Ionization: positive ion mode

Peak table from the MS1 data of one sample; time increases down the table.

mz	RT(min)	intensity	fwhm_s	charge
678.769	3.56	5.3e3	2	-
847.961	3.56	4.1e3	2	2
629.790	3.56	4.0e3	2	2
819.739	3.56	3.4e3	2	-
274.968	3.56	3.1e3	2	-
853.809	3.56	2.8e3	2	-
983.682	3.56	2.8e3	2	-
983.490	3.57	3.4e3	3	-
779.407	3.57	3.4e3	3	3
608.305	3.57	3.2e3	3	-
976.727	3.57	3.0e3	3	-
976.476	3.57	2.8e3	3	2
678.973	3.57	2.7e3	2	-
779.732	3.57	3.3e3	2	3
709.307	3.58	5.2e3	3	3
721.957	3.58	4.2e3	2	3
541.971	3.58	2.7e3	2	-
209.202	3.58	2.7e3	3	-
736.836	3.60	5.8e3	2	2
725.846	3.60	1.1e4	2	2
733.829	3.60	9.2e3	2	2
717.865	3.60	8.3e3	2	2
489.557	3.60	5.7e3	3	3
471.580	3.60	4.3e3	3	3
563.808	3.60	2.9e3	3	2
728.850	3.60	2.8e3	2	2
236.168	3.61	5.7e3	3	-
998.501	3.61	4.3e3	3	-
867.414	3.61	2.8e3	2	-
998.296	3.61	2.8e3	3	-
874.805	3.61	3.5e3	3	-
607.553	3.61	3.0e3	3	-
832.252	3.61	2.7e3	2	-
832.085	3.61	2.6e3	3	-
217.104	3.62	4.5e3	4	-
295.049	3.62	4.2e3	3	-
633.849	3.62	2.8e3	2	2
149.060	3.62	1.5e4	3	1
199.130	3.62	5.0e3	1	-
861.424	3.63	4.7e3	3	3
646.574	3.63	1.3e4	3	2
233.202	3.63	1.2e4	3	-
646.323	3.63	8.8e3	3	2
279.092	3.63	7.2e3	3	-
231.910	3.63	5.7e3	5	-
725.555	3.63	4.0e3	21	-
312.155	3.64	3.7e3	3	-
236.999	3.64	3.1e3	10	-
274.965	3.64	3.1e3	5	-
165.044	3.64	3.5e3	3	-
703.574	3.65	1.1e4	21	1
921.897	3.65	7.4e3	3	-
234.206	3.65	3.5e3	2	-
219.896	3.65	2.7e3	6	-
768.421	3.65	8.8e3	3	-
921.905	3.65	7.0e3	2	-
922.108	3.65	6.7e3	3	-
768.252	3.65	6.6e3	3	3
922.303	3.65	5.2e3	2	-
921.708	3.65	5.2e3	3	-
789.183	3.65	4.7e3	3	-
788.930	3.65	4.0e3	3	-
922.505	3.65	3.2e3	3	-
331.203	3.66	6.9e3	3	-
231.907	3.66	5.7e3	4	-
371.265	3.66	5.5e3	23	-
921.697	3.66	4.8e3	3	-
768.751	3.66	5.7e3	3	-
737.235	3.68	5.6e3	3	3
885.084	3.68	4.8e3	3	-
371.766	3.68	2.7e3	19	-
737.403	3.68	8.0e3	3	-
884.676	3.68	6.9e3	3	-
884.882	3.68	5.3e3	3	-
884.480	3.68	5.0e3	3	-
737.734	3.68	3.8e3	3	-
885.271	3.68	2.8e3	3	-
274.968	3.69	2.7e3	2	-
960.169	3.70	5.1e3	3	-
950.440	3.70	3.6e3	3	-
950.927	3.70	3.5e3	3	-
950.681	3.71	4.6e3	3	-
959.915	3.71	4.3e3	3	2
279.092	3.71	7.3e3	6	-
729.853	3.73	3.5e3	3	2
814.833	3.73	3.1e3	3	-
748.823	3.73	3.1e3	3	2
814.637	3.73	2.7e3	3	-
815.038	3.73	3.4e3	2	-
782.563	3.74	3.5e3	9	-
279.096	3.75	7.0e3	2	-
236.999	3.75	3.3e3	29	-
239.969	3.76	9.9e3	2	-
264.121	3.76	5.2e3	3	-
256.954	3.76	3.2e3	35	-
837.653	3.76	2.8e3	2	-
239.966	3.76	9.6e3	12	-
837.451	3.76	3.6e3	3	-
837.252	3.77	3.1e3	3	-
910.921	3.77	7.7e3	2	2
620.265	3.77	3.6e3	2	3
922.279	3.77	3.0e3	3	-
913.890	3.78	2.1e4	3	1
761.744	3.78	2.0e4	3	3
914.494	3.78	1.8e4	3	-
761.584	3.78	1.3e4	3	3
914.693	3.78	1.0e4	3	-
913.691	3.78	9.3e3	3	-
921.889	3.78	5.8e3	3	-
768.237	3.78	5.4e3	3	3
921.480	3.78	4.4e3	3	-
765.577	3.78	3.3e3	2	3
946.503	3.78	2.8e3	3	-
921.681	3.78	5.5e3	3	-
768.069	3.78	4.6e3	3	3
922.086	3.78	3.5e3	3	-
274.965	3.78	3.0e3	39	-
385.147	3.79	1.9e4	3	1
401.115	3.79	3.1e3	2	-
922.078	3.79	2.8e3	3	-
732.550	3.80	3.9e3	14	1
204.175	3.82	3.1e3	3	-
657.826	3.83	9.5e3	3	-
272.936	3.83	8.8e3	2	-
773.710	3.83	4.2e3	2	-
676.798	3.83	1.3e4	3	2
844.252	3.83	1.0e4	3	-
844.452	3.83	8.0e3	3	-
844.050	3.83	7.9e3	3	-
844.652	3.83	5.3e3	3	-
668.810	3.83	3.9e3	3	2
843.847	3.83	3.6e3	2	1
787.597	3.83	3.3e3	3	-
975.099	3.84	3.3e3	2	3
315.178	3.84	3.3e3	3	-
219.896	3.84	3.0e3	8	-
759.572	3.84	5.5e3	22	-
361.199	3.85	3.2e3	3	-
810.596	3.85	2.9e3	10	-
914.295	3.85	2.7e3	2	-
272.933	3.86	9.1e3	20	-
758.568	3.86	1.3e4	23	-
867.067	3.86	8.7e3	2	-
257.979	3.86	6.2e3	24	-
847.462	3.86	2.8e3	3	-
866.866	3.87	9.2e3	3	-
866.665	3.87	7.8e3	3	-
867.267	3.87	4.9e3	3	-
780.548	3.87	4.3e3	14	-
126.989	3.88	3.7e3	4	-
274.968	3.88	2.8e3	3	-
398.762	3.89	3.7e3	26	-
784.581	3.89	6.0e3	22	1
916.985	3.89	3.5e3	2	-
806.566	3.90	3.0e3	11	-
781.552	3.90	2.9e3	11	-
729.320	3.90	2.7e3	2	3
993.487	3.91	2.7e3	2	-
231.907	3.93	6.5e3	18	-
399.769	3.93	4.1e3	27	-
783.570	3.93	3.0e3	4	-
809.585	3.93	2.6e3	5	-
760.583	3.93	1.4e4	27	-
272.936	3.94	8.0e3	3	-
282.903	3.94	3.4e3	4	-
788.607	3.94	2.7e3	3	-
962.734	3.95	2.7e3	5	-
834.367	3.95	2.9e3	5	-
782.563	3.96	6.9e3	24	-
238.178	3.97	3.4e3	2	-
412.778	3.97	3.0e3	26	-
786.598	3.97	9.1e3	25	1
806.569	3.98	3.2e3	3	-
867.233	3.98	3.0e3	3	-
282.907	3.99	3.8e3	1	-
168.024	3.99	2.6e3	39	-
714.710	4.00	4.1e3	2	3
198.941	4.01	1.4e4	9	-
188.918	4.01	9.2e3	1	-
151.035	4.01	7.8e3	2	-
280.098	4.01	7.3e3	2	-
810.602	4.02	3.5e3	10	-
239.966	4.03	1.0e4	10	-
219.899	4.03	2.9e3	2	-
282.907	4.04	3.8e3	2	-
759.575	4.04	3.2e3	3	-
738.389	4.04	2.7e3	3	-
257.975	4.05	5.4e3	13	-
783.574	4.06	2.8e3	3	-
231.907	4.06	5.8e3	7	-
219.896	4.08	3.2e3	9	-
780.551	4.08	2.7e3	3	-
761.600	4.09	3.7e3	2	-
809.575	4.09	2.7e3	10	-
830.654	4.10	3.2e3	3	-
788.612	4.10	3.7e3	8	-
427.266	4.10	3.4e3	3	-
806.558	4.12	2.9e3	2	-
780.556	4.13	4.5e3	2	-
296.117	4.13	3.5e3	3	-
299.111	4.13	5.7e3	3	-
759.575	4.13	3.0e3	7	-
808.580	4.14	5.0e3	24	-
806.570	4.14	2.9e3	4	-
988.765	4.14	1.9e4	4	-
987.764	4.14	6.0e3	3	-
810.599	4.14	4.8e3	6	1
992.469	4.14	3.7e3	4	1
725.548	4.14	2.7e3	6	-
988.944	4.15	1.1e4	3	-
987.702	4.15	8.3e3	4	-
933.615	4.15	7.2e3	3	2
239.969	4.15	6.8e3	2	-
932.778	4.15	5.1e3	4	-
992.169	4.15	4.5e3	2	-
884.630	4.15	4.3e3	3	-
783.558	4.15	2.9e3	4	-
989.822	4.15	6.2e3	4	-
992.054	4.15	5.1e3	2	-
935.830	4.15	4.9e3	3	-
932.889	4.15	4.2e3	4	-
934.830	4.15	2.7e3	3	-
987.588	4.16	7.3e3	5	-
994.286	4.16	3.2e3	3	-
858.347	4.16	2.7e3	2	-
788.618	4.19	2.8e3	3	-
781.556	4.19	4.3e3	4	-
213.146	4.19	3.2e3	3	-
856.452	4.20	3.2e3	3	-
780.554	4.20	2.9e3	3	-
487.154	4.20	2.8e3	1	-
830.180	4.21	3.6e3	3	-
231.907	4.21	6.1e3	5	-
266.174	4.21	4.3e3	3	-
226.178	4.22	3.6e3	2	-
357.137	4.23	3.6e3	4	-
307.181	4.25	6.7e3	3	1
314.136	4.26	5.1e3	3	-
219.896	4.26	3.5e3	5	-
356.075	4.26	2.7e3	3	-
290.075	4.28	7.8e3	4	-
439.161	4.28	4.1e3	2	-
292.073	4.28	3.7e3	4	-
202.216	4.29	7.6e3	3	-
257.975	4.29	5.2e3	5	-
916.128	4.29	3.2e3	3	-
353.228	4.31	2.9e3	3	-
262.113	4.32	6.1e3	3	-
245.138	4.32	3.5e3	3	-
151.033	4.33	3.2e3	3	-
199.184	4.34	8.8e3	3	-
262.239	4.35	6.5e3	3	-
244.229	4.39	3.3e3	3	-
272.936	4.39	9.8e3	2	-
245.135	4.39	6.9e3	2	-
257.975	4.39	5.5e3	7	-
226.215	4.39	3.3e3	3	-
323.081	4.39	2.9e3	4	-
246.151	4.40	6.2e3	4	-
163.075	4.40	4.0e3	4	-
249.915	4.41	2.7e3	2	-
231.907	4.42	6.5e3	14	-
181.085	4.42	3.7e3	3	-
210.186	4.43	3.2e3	3	-
330.197	4.45	2.7e3	3	-
245.914	4.45	2.6e3	4	-
236.999	4.47	3.5e3	37	-
274.965	4.49	2.8e3	10	-
192.137	4.51	2.8e3	4	-
273.955	4.51	9.6e3	68	-
318.878	4.51	9.0e3	1	-
100.113	4.51	4.8e3	2	-
257.979	4.52	5.3e3	23	-
282.907	4.52	4.2e3	10	-
627.533	4.52	2.9e3	21	1
181.122	4.54	3.1e3	3	-
188.918	4.55	3.2e3	105	-
558.229	4.56	2.8e3	3	-
557.219	4.56	4.6e3	3	-
257.975	4.57	5.3e3	4	-
287.173	4.59	1.0e4	3	-
282.903	4.60	4.0e3	3	-
761.593	4.60	2.6e3	3	-
239.966	4.60	1.0e4	28	-
344.875	4.60	4.1e3	132	-
232.927	4.61	9.9e3	259	-
82.014	4.61	4.3e3	244	-
231.907	4.61	6.5e3	26	-
367.135	4.62	8.9e3	3	1
250.177	4.64	1.7e4	6	-
147.035	4.65	2.7e3	37	-
272.936	4.66	9.7e3	4	-
282.907	4.66	4.4e3	6	-
219.896	4.67	4.0e3	23	-
279.092	4.67	1.0e4	165	-
257.975	4.67	5.2e3	6	-
362.192	4.67	5.0e3	3	-
167.549	4.67	3.0e3	22	-
256.954	4.68	3.6e3	30	-
171.993	4.69	3.9e3	230	-
271.188	4.69	9.6e3	4	1
219.899	4.69	3.8e3	5	-
301.075	4.70	3.4e3	46	-
247.179	4.71	3.7e3	2	-
782.562	4.71	2.8e3	7	-
239.969	4.71	1.0e4	3	-
344.212	4.71	4.8e3	3	1
308.126	4.73	4.8e3	3	-
249.918	4.73	2.7e3	3	-
245.914	4.73	2.7e3	9	-
359.289	4.78	6.3e3	3	1
156.041	4.80	5.4e3	263	-
208.943	4.80	4.8e3	150	-
186.036	4.81	2.6e3	119	-
239.966	4.82	1.1e4	3	-
168.024	4.82	3.0e3	40	-
353.156	4.83	5.9e3	3	-
761.586	4.84	2.6e3	18	-
272.933	4.85	9.8e3	19	-
282.903	4.85	4.6e3	3	-
309.132	4.86	1.3e4	3	1
255.157	4.86	4.0e3	3	-
239.966	4.89	1.1e4	6	-
257.975	4.89	4.9e3	5	-
282.907	4.89	4.5e3	12	-
256.954	4.89	3.9e3	79	-
350.138	4.89	2.8e3	3	-
257.979	4.90	5.1e3	10	-
167.549	4.90	3.4e3	26	-
171.139	4.90	3.4e3	4	-
256.266	4.91	3.1e3	2	-
176.971	4.91	2.9e3	112	-
185.115	4.92	4.4e3	11	-
282.903	4.93	4.3e3	3	-
318.298	4.93	4.1e3	3	-
219.896	4.94	3.9e3	10	-
344.218	4.96	5.1e3	3	1
257.975	4.96	4.8e3	3	-
147.035	4.97	2.8e3	31	-
616.176	4.98	1.2e4	3	1
245.080	4.98	5.4e3	3	-
149.024	4.98	2.7e3	2	-
288.291	4.98	1.2e4	7	1
385.306	4.98	8.0e3	4	1
358.227	4.98	3.2e3	4	-
231.907	5.00	6.3e3	4	-
126.989	5.00	4.5e3	58	-
218.151	5.00	4.6e3	80	-
260.925	5.00	3.0e3	62	-
88.954	5.01	2.0e4	2	-
316.057	5.01	1.3e4	2	-
194.154	5.01	1.1e4	209	-
280.099	5.01	7.7e3	2	-
199.945	5.01	2.6e3	3	-
167.012	5.02	2.0e4	124	-
184.003	5.02	1.2e4	229	-
169.046	5.02	5.8e3	81	-
90.526	5.02	5.0e3	61	-
173.929	5.02	2.9e3	130	-
129.979	5.02	3.4e3	128	-
257.975	5.03	4.8e3	2	1
272.257	5.03	1.0e4	3	-
158.961	5.03	8.3e3	125	-
249.918	5.03	2.9e3	3	-
260.235	5.04	2.6e3	2	-
219.896	5.05	3.7e3	5	-
282.907	5.06	4.7e3	9	-
236.999	5.07	3.3e3	26	-
239.966	5.07	1.2e4	17	-
257.979	5.08	5.0e3	5	-
443.232	5.10	6.3e3	3	-
491.229	5.11	2.0e4	2	1
537.204	5.11	1.2e4	3	1
535.205	5.11	1.0e4	3	1
538.201	5.11	2.9e3	3	-
318.105	5.11	7.3e3	4	1
244.261	5.11	4.7e3	3	-
401.219	5.12	3.3e3	3	1
249.918	5.14	2.9e3	4	-
254.249	5.15	8.0e3	3	-
348.989	5.16	3.9e3	5	-
348.215	5.16	3.8e3	4	-
350.988	5.16	3.7e3	4	-
214.252	5.17	1.3e4	3	1
327.008	5.17	2.6e3	4	-
282.907	5.17	4.7e3	3	-
185.117	5.18	4.6e3	8	-
327.178	5.18	2.8e3	4	-
419.241	5.19	3.8e3	3	1
388.307	5.20	3.2e3	4	-
256.299	5.20	5.7e3	3	1
90.507	5.21	4.8e3	5	-
257.979	5.21	4.7e3	6	-
288.291	5.21	4.3e3	4	-
272.933	5.22	1.0e4	34	-
228.270	5.22	4.9e3	4	-
231.250	5.22	2.6e3	3	-
282.903	5.23	4.7e3	13	-
344.279	5.24	7.2e3	3	-
167.547	5.24	2.9e3	2	-
